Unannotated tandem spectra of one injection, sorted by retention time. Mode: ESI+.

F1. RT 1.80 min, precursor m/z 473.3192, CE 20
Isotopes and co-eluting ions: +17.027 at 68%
{"mz": [473.318, 457.288, 417.253, 361.194, 89.060],
 "i": [100, 64, 64, 97, 35]}

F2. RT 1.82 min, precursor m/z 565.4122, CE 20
{"mz": [565.412, 562.485, 557.894, 557.400, 556.899, 549.448, 547.431, 533.456, 531.441, 279.229, 205.144, 203.163, 159.137, 147.101, 145.122, 133.085, 115.112, 103.075, 101.096, 101.059, 89.060, 87.044, 73.065],
 "i": [100, 11, 17, 31, 53, 12, 12, 26, 16, 11, 11, 14, 31, 20, 30, 27, 17, 28, 30, 11, 65, 12, 11]}

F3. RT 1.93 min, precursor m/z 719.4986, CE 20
{"mz": [719.503, 701.448, 684.441, 683.436, 663.450, 624.442, 617.931, 617.439, 513.343, 427.269, 257.174, 249.169, 219.158, 205.143, 203.163, 191.127, 189.147, 177.111, 173.153, 161.116, 159.137, 147.101, 145.121, 143.106, 133.085, 131.106, 129.090, 117.090, 115.111, 103.075, 101.096, 101.060, 89.059, 87.080, 87.043, 85.065],
 "i": [100, 6, 5, 12, 3, 3, 3, 5, 6, 10, 6, 4, 3, 5, 10, 10, 10, 11, 3, 7, 22, 17, 29, 4, 28, 8, 5, 8, 18, 20, 20, 5, 31, 6, 5, 3]}

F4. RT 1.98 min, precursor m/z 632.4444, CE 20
{"mz": [632.450, 630.447, 624.433, 623.935, 623.442, 622.939, 249.169, 235.153, 221.138, 217.179, 205.143, 203.163, 191.127, 189.148, 177.111, 175.132, 173.153, 161.117, 160.140, 159.138, 147.101, 146.126, 145.121, 143.106, 134.088, 133.085, 131.106, 129.090, 117.090, 115.112, 103.075, 101.096, 101.059, 89.060, 87.080, 87.044],
 "i": [100, 14, 5, 6, 11, 14, 4, 5, 4, 4, 9, 11, 19, 12, 20, 5, 4, 10, 4, 29, 31, 3, 31, 4, 4, 49, 12, 8, 13, 21, 37, 28, 10, 51, 10, 7]}

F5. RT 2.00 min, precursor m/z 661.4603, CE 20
{"mz": [661.463, 659.469, 653.451, 652.949, 652.460, 651.960, 645.442, 249.168, 235.152, 205.143, 203.163, 191.127, 189.148, 177.111, 175.131, 161.116, 159.137, 148.104, 147.101, 145.121, 143.106, 134.088, 133.085, 131.106, 131.069, 129.091, 117.090, 115.111, 103.075, 101.096, 101.059, 99.080, 89.059, 87.080, 87.044, 73.064],
 "i": [100, 4, 4, 6, 4, 5, 4, 4, 6, 10, 12, 20, 13, 19, 4, 11, 27, 4, 35, 29, 4, 5, 49, 10, 4, 9, 10, 21, 42, 25, 11, 5, 58, 10, 7, 4]}

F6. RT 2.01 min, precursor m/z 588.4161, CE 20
{"mz": [588.419, 586.417, 580.900, 580.404, 579.904, 579.413, 578.912, 300.142, 299.138, 279.231, 249.169, 235.152, 205.143, 203.163, 191.127, 189.148, 177.111, 173.151, 161.116, 159.137, 147.101, 145.122, 134.089, 133.085, 131.106, 129.091, 117.091, 115.111, 103.075, 101.096, 101.060, 99.080, 89.060, 87.080, 87.044, 83.086],
 "i": [100, 9, 6, 10, 13, 7, 13, 15, 19, 5, 5, 5, 8, 10, 21, 13, 21, 5, 11, 30, 38, 36, 6, 66, 12, 10, 15, 23, 46, 33, 15, 5, 83, 12, 9, 5]}

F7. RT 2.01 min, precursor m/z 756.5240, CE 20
{"mz": [756.523, 754.524, 754.186, 753.861, 753.536, 653.465, 293.197, 271.697, 247.188, 235.155, 205.143, 203.164, 191.127, 189.149, 177.112, 175.132, 173.154, 173.116, 161.116, 159.137, 147.101, 145.121, 133.085, 131.105, 129.090, 117.091, 115.111, 103.075, 101.096, 101.059, 99.080, 89.059, 87.080, 87.044, 85.064, 73.065],
 "i": [100, 9, 5, 7, 4, 4, 4, 4, 4, 6, 7, 10, 17, 9, 16, 5, 3, 4, 8, 25, 26, 30, 38, 13, 7, 8, 18, 29, 21, 8, 4, 44, 10, 6, 4, 4]}

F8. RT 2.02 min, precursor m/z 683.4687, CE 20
{"mz": [683.478, 681.481, 681.144, 680.812, 675.470, 674.963, 674.472, 673.969, 665.463, 664.458, 663.455, 235.154, 205.142, 203.163, 191.126, 189.147, 177.111, 161.117, 159.137, 147.101, 145.122, 143.106, 134.088, 133.085, 131.106, 129.090, 117.090, 115.111, 103.075, 101.096, 101.059, 89.059, 87.080, 87.044, 85.064, 73.064],
 "i": [100, 10, 8, 10, 6, 5, 5, 6, 5, 22, 11, 6, 9, 10, 20, 9, 19, 10, 27, 31, 29, 5, 5, 52, 11, 8, 10, 21, 38, 31, 10, 66, 11, 10, 6, 5]}

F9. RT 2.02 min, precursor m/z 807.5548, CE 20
{"mz": [807.560, 805.894, 805.569, 791.537, 705.991, 705.492, 705.006, 704.497, 235.152, 219.158, 205.142, 203.162, 191.127, 189.149, 177.111, 175.133, 173.151, 173.115, 161.117, 160.141, 159.137, 147.101, 145.121, 143.106, 133.085, 131.106, 131.069, 129.091, 117.090, 115.111, 103.075, 101.096, 101.060, 89.060, 87.080, 87.044],
 "i": [100, 5, 8, 3, 4, 4, 3, 4, 7, 5, 10, 12, 16, 10, 14, 4, 4, 4, 10, 3, 25, 23, 28, 4, 36, 10, 4, 5, 9, 18, 28, 17, 6, 37, 7, 6]}

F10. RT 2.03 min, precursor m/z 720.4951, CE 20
{"mz": [720.505, 718.841, 718.510, 701.443, 684.446, 683.435, 513.342, 427.270, 257.175, 249.170, 247.190, 235.153, 219.158, 205.143, 203.163, 191.127, 189.148, 177.111, 175.131, 173.153, 161.116, 159.137, 147.100, 145.121, 143.106, 133.085, 131.106, 129.090, 117.091, 115.111, 103.075, 101.096, 101.059, 89.059, 87.080, 87.044],
 "i": [100, 5, 36, 4, 4, 8, 5, 5, 6, 6, 4, 7, 4, 11, 9, 23, 11, 22, 4, 4, 13, 26, 31, 27, 5, 47, 11, 7, 12, 19, 35, 18, 8, 44, 7, 7]}

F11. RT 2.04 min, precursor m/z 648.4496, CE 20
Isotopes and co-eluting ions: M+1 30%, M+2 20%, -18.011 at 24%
{"mz": [648.452, 646.786, 646.456, 645.963, 645.788, 645.464, 638.441, 637.943, 249.169, 235.153, 205.142, 203.164, 191.127, 189.148, 177.111, 161.116, 159.138, 147.101, 145.122, 143.106, 134.089, 133.085, 131.106, 131.069, 129.091, 117.091, 115.111, 103.075, 101.096, 101.059, 99.081, 89.060, 87.080, 87.044, 85.065, 73.065],
 "i": [58, 11, 100, 7, 5, 5, 6, 6, 4, 6, 8, 7, 20, 10, 20, 9, 20, 35, 24, 4, 4, 56, 9, 4, 7, 10, 17, 37, 22, 12, 4, 64, 7, 7, 4, 4]}

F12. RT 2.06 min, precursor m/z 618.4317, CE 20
{"mz": [618.437, 616.764, 616.441, 611.759, 611.424, 609.917, 609.422, 608.923, 601.418, 235.153, 205.142, 203.163, 191.127, 189.148, 177.111, 173.116, 161.116, 159.137, 147.101, 145.122, 145.085, 133.085, 131.106, 131.071, 129.090, 117.091, 115.111, 103.075, 101.096, 101.060, 99.080, 89.060, 87.080, 87.044, 85.065, 73.065],
 "i": [90, 7, 39, 5, 5, 6, 9, 11, 6, 6, 14, 13, 26, 13, 27, 6, 21, 27, 51, 34, 5, 83, 13, 5, 13, 17, 24, 64, 30, 17, 6, 100, 12, 12, 6, 6]}

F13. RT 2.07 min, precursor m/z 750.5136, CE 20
{"mz": [750.519, 748.852, 748.524, 748.186, 748.023, 747.853, 747.531, 733.490, 293.196, 249.169, 235.154, 205.142, 203.163, 191.127, 189.147, 177.111, 175.132, 173.116, 161.116, 159.137, 147.100, 145.122, 143.106, 133.085, 131.106, 129.091, 117.090, 115.111, 103.075, 101.096, 101.059, 99.080, 89.059, 87.081, 87.044, 73.064],
 "i": [70, 8, 100, 8, 8, 5, 6, 4, 5, 5, 8, 10, 9, 22, 10, 21, 4, 4, 11, 26, 35, 23, 6, 52, 9, 6, 10, 13, 36, 20, 11, 4, 50, 7, 7, 4]}

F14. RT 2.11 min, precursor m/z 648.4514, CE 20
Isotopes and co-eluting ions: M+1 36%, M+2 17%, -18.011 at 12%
{"mz": [648.452, 646.783, 646.455, 645.966, 645.450, 637.941, 631.425, 249.169, 235.153, 205.143, 203.164, 191.127, 189.148, 177.111, 173.117, 161.116, 159.137, 148.104, 147.100, 145.121, 143.107, 133.085, 131.106, 131.069, 129.091, 117.091, 117.054, 115.112, 103.075, 101.096, 101.059, 89.059, 87.080, 87.044, 85.065, 73.064],
 "i": [100, 16, 86, 7, 5, 6, 7, 7, 7, 14, 9, 27, 10, 24, 5, 14, 23, 6, 50, 26, 6, 81, 10, 6, 12, 13, 6, 14, 58, 25, 16, 91, 12, 13, 6, 6]}

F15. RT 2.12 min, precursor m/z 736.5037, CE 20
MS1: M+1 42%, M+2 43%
{"mz": [736.505, 734.848, 734.510, 734.176, 734.013, 733.845, 733.767, 733.517, 719.481, 293.195, 249.168, 235.153, 205.142, 203.164, 191.127, 189.148, 177.112, 161.116, 159.138, 147.101, 145.122, 143.106, 134.089, 133.085, 131.106, 131.070, 129.090, 117.091, 117.055, 115.111, 103.075, 101.096, 101.059, 89.059, 87.080, 87.043],
 "i": [81, 12, 100, 13, 22, 12, 5, 18, 5, 5, 8, 9, 14, 9, 26, 9, 29, 16, 18, 52, 23, 5, 5, 71, 13, 5, 10, 14, 6, 15, 48, 22, 16, 63, 11, 10]}

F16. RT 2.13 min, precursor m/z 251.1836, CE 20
{"mz": [167.045, 117.091, 115.076, 101.060, 98.984, 95.085, 93.070, 89.060, 87.044, 81.069, 69.070, 67.054],
 "i": [52, 85, 27, 100, 29, 24, 18, 18, 21, 41, 17, 27]}

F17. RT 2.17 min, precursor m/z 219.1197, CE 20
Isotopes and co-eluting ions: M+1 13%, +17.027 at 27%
{"mz": [113.060],
 "i": [100]}

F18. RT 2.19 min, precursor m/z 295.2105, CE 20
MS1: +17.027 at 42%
{"mz": [281.194, 171.137, 157.049, 147.100, 115.076, 107.086, 103.075, 101.060, 95.085, 93.070, 89.059, 87.044, 81.070],
 "i": [37, 62, 68, 42, 28, 35, 100, 89, 42, 31, 63, 45, 35]}

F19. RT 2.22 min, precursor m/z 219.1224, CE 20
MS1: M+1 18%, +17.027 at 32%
{"mz": [113.059],
 "i": [100]}

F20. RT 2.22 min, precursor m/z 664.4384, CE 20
{"mz": [664.447, 662.464, 662.118, 661.960, 661.786, 661.458, 647.430, 249.169, 235.152, 221.137, 205.143, 191.127, 189.147, 177.112, 161.116, 159.137, 147.101, 145.122, 134.089, 133.085, 131.106, 131.069, 129.090, 117.091, 117.054, 115.112, 103.075, 103.038, 101.096, 101.060, 99.080, 89.060, 87.080, 87.044, 85.065, 73.065],
 "i": [71, 62, 11, 19, 11, 20, 6, 8, 8, 5, 11, 24, 7, 31, 9, 11, 47, 14, 6, 81, 6, 7, 6, 10, 5, 12, 54, 9, 13, 14, 6, 100, 7, 11, 6, 8]}

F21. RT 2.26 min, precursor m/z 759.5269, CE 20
{"mz": [759.522, 758.003, 757.857, 757.515, 757.022, 756.519, 249.169, 235.152, 205.143, 203.163, 191.126, 189.149, 177.111, 175.132, 175.097, 161.116, 159.137, 147.101, 145.122, 143.106, 133.085, 131.106, 131.068, 129.091, 117.092, 117.054, 115.112, 103.075, 103.039, 101.096, 101.059, 89.059, 87.080, 87.044, 73.065, 73.027],
 "i": [25, 13, 10, 21, 14, 13, 9, 10, 20, 12, 30, 8, 27, 6, 6, 19, 19, 49, 24, 6, 70, 13, 8, 15, 13, 11, 20, 61, 16, 18, 14, 100, 25, 16, 6, 9]}

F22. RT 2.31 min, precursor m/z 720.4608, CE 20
{"mz": [718.754, 718.709, 718.508, 683.443, 337.224, 263.184, 249.168, 235.150, 221.137, 205.142, 191.127, 189.148, 177.111, 161.116, 159.136, 147.101, 145.122, 145.084, 143.106, 133.085, 131.106, 131.071, 129.090, 117.090, 117.054, 115.112, 103.075, 103.038, 101.096, 101.059, 89.060, 87.080, 87.044, 85.065, 73.065, 73.028],
 "i": [10, 7, 29, 8, 7, 7, 10, 10, 9, 18, 35, 10, 38, 20, 16, 51, 23, 8, 11, 97, 18, 8, 14, 19, 27, 15, 64, 17, 22, 19, 100, 20, 16, 9, 6, 8]}

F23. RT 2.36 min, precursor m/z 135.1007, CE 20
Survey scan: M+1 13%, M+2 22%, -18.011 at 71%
{"mz": [73.064],
 "i": [100]}

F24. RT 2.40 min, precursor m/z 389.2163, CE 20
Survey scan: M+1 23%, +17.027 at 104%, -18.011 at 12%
{"mz": [376.260, 375.200, 370.250, 357.190, 258.177, 257.174, 243.158, 229.142, 215.127, 201.112, 189.112, 187.095, 171.100, 147.101, 143.069, 133.085, 125.095, 103.076, 97.101, 90.064, 89.060, 69.070],
 "i": [98, 12, 24, 29, 16, 96, 31, 100, 13, 16, 9, 27, 15, 10, 9, 18, 13, 16, 12, 12, 32, 15]}

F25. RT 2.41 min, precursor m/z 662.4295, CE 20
{"mz": [662.434, 660.464, 645.402, 293.196, 249.167, 235.155, 205.142, 191.126, 189.147, 177.111, 175.095, 161.116, 161.081, 159.138, 147.101, 147.065, 145.121, 143.106, 133.085, 131.106, 131.069, 129.091, 117.090, 117.055, 115.111, 103.075, 103.039, 101.095, 101.059, 89.060, 87.080, 87.044, 85.064],
 "i": [100, 20, 7, 6, 7, 6, 9, 25, 8, 31, 7, 13, 13, 7, 46, 9, 19, 9, 84, 14, 9, 12, 17, 25, 12, 58, 40, 10, 23, 92, 18, 17, 9]}

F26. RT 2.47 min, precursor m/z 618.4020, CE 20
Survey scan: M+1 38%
{"mz": [618.404, 616.431, 235.154, 205.143, 191.127, 177.110, 161.080, 147.100, 133.086, 117.089, 117.054, 103.076, 103.039, 101.060, 89.059, 87.080, 87.044, 73.064],
 "i": [100, 8, 10, 8, 14, 13, 10, 28, 42, 7, 40, 32, 41, 8, 78, 9, 10, 10]}

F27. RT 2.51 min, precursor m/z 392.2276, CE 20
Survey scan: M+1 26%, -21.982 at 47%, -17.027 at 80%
{"mz": [377.262, 376.259, 375.201, 358.195, 357.192, 258.176, 257.174, 243.157, 230.145, 229.142, 215.127, 201.112, 187.095, 171.100, 69.070],
 "i": [26, 100, 6, 4, 16, 5, 33, 15, 6, 35, 8, 4, 15, 4, 5]}

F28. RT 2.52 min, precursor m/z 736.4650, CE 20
{"mz": [736.469, 734.831, 734.503, 734.260, 734.014, 733.714, 733.512, 249.169, 235.152, 205.143, 203.162, 191.127, 189.147, 177.111, 161.115, 159.136, 147.101, 145.121, 133.085, 131.105, 129.091, 117.090, 117.054, 115.110, 103.075, 103.039, 101.096, 101.059, 89.059, 87.080, 87.044, 85.064, 73.064, 73.028],
 "i": [51, 11, 31, 10, 11, 7, 18, 8, 9, 17, 8, 39, 8, 25, 16, 13, 56, 13, 84, 13, 14, 14, 13, 14, 64, 25, 17, 26, 100, 16, 19, 9, 11, 9]}

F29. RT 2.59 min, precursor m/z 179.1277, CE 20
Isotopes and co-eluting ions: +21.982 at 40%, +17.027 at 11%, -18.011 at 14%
{"mz": [177.089],
 "i": [100]}

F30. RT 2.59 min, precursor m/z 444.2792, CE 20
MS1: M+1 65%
{"mz": [444.280, 442.162, 429.265, 428.258, 427.253, 425.140, 424.151, 413.250, 409.293, 406.136, 257.174, 177.112, 161.080, 147.100, 147.063, 133.085, 117.054, 103.075, 103.039, 101.059, 89.059, 87.044],
 "i": [48, 7, 13, 16, 54, 15, 26, 7, 11, 8, 18, 7, 7, 13, 11, 34, 41, 21, 100, 8, 69, 7]}

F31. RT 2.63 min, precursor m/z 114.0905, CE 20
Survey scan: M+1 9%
{"mz": [114.091, 70.065],
 "i": [100, 31]}

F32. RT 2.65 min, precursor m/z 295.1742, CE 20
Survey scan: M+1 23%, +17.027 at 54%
{"mz": [103.076, 103.038, 89.059],
 "i": [65, 100, 58]}

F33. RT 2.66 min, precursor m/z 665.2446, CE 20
{"mz": [665.245, 663.439, 662.446, 648.236, 647.233, 587.213, 547.217, 530.206, 529.207, 511.196, 461.156, 443.143, 333.108, 315.132, 315.098, 191.126, 177.110, 147.100, 145.123, 133.086, 129.090, 117.054, 115.112, 103.076, 103.038, 101.096, 101.059, 89.060, 87.080, 87.044],
 "i": [83, 15, 13, 17, 29, 15, 12, 14, 36, 12, 34, 34, 26, 38, 30, 24, 28, 37, 21, 64, 12, 13, 13, 53, 25, 17, 16, 100, 13, 15]}

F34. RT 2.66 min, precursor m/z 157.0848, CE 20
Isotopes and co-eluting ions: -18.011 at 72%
{"mz": [95.085],
 "i": [100]}

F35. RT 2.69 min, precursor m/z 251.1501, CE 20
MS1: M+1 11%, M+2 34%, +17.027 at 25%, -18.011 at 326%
{"mz": [215.126, 205.133, 147.064, 129.054, 117.055, 111.044, 101.060, 89.059, 87.080, 83.049, 69.069],
 "i": [40, 11, 32, 84, 15, 53, 100, 28, 10, 17, 24]}

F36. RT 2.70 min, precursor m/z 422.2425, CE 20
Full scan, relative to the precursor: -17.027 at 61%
{"mz": [403.228, 388.202, 387.202, 385.224, 370.195, 369.191, 258.176, 257.174, 215.128, 199.097, 189.110, 171.138, 171.101, 153.089, 131.033, 125.095, 89.060, 69.069],
 "i": [8, 17, 84, 21, 7, 39, 18, 100, 10, 11, 10, 9, 28, 13, 10, 21, 8, 14]}

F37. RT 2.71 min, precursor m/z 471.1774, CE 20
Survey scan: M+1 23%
{"mz": [471.173, 457.262, 429.165, 371.163, 325.118, 299.137, 133.086, 117.054, 103.039, 89.059],
 "i": [100, 23, 26, 14, 45, 20, 25, 16, 55, 38]}

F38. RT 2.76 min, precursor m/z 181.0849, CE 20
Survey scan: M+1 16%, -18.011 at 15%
{"mz": [181.083],
 "i": [100]}

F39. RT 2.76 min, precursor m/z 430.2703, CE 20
{"mz": [430.267, 416.256, 415.253, 413.237, 399.238, 229.142, 135.081, 133.085, 119.085, 117.054, 103.075, 103.039, 89.060],
 "i": [36, 17, 77, 43, 28, 37, 17, 51, 39, 27, 17, 75, 100]}

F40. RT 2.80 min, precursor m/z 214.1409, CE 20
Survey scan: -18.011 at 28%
{"mz": [198.148, 155.126, 154.122, 95.085, 93.069, 89.059, 72.044],
 "i": [24, 11, 100, 10, 11, 10, 13]}

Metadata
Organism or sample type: Homo sapiens
MS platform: Bruker Impact II QqTOF
Study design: Serum metabolomics of adults with NAFLD-related cirrhosis, grouped as compensated or decompensated at baseline. The study asks whether serum metabolic signatures support gut microbial signatures of hepatic decompensation.
Clinical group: decompensated NAFLD-related cirrhosis
Method: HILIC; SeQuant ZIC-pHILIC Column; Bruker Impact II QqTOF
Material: serum
Run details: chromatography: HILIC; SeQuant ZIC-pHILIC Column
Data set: Cirrhosis-related metabolomics study
Accession: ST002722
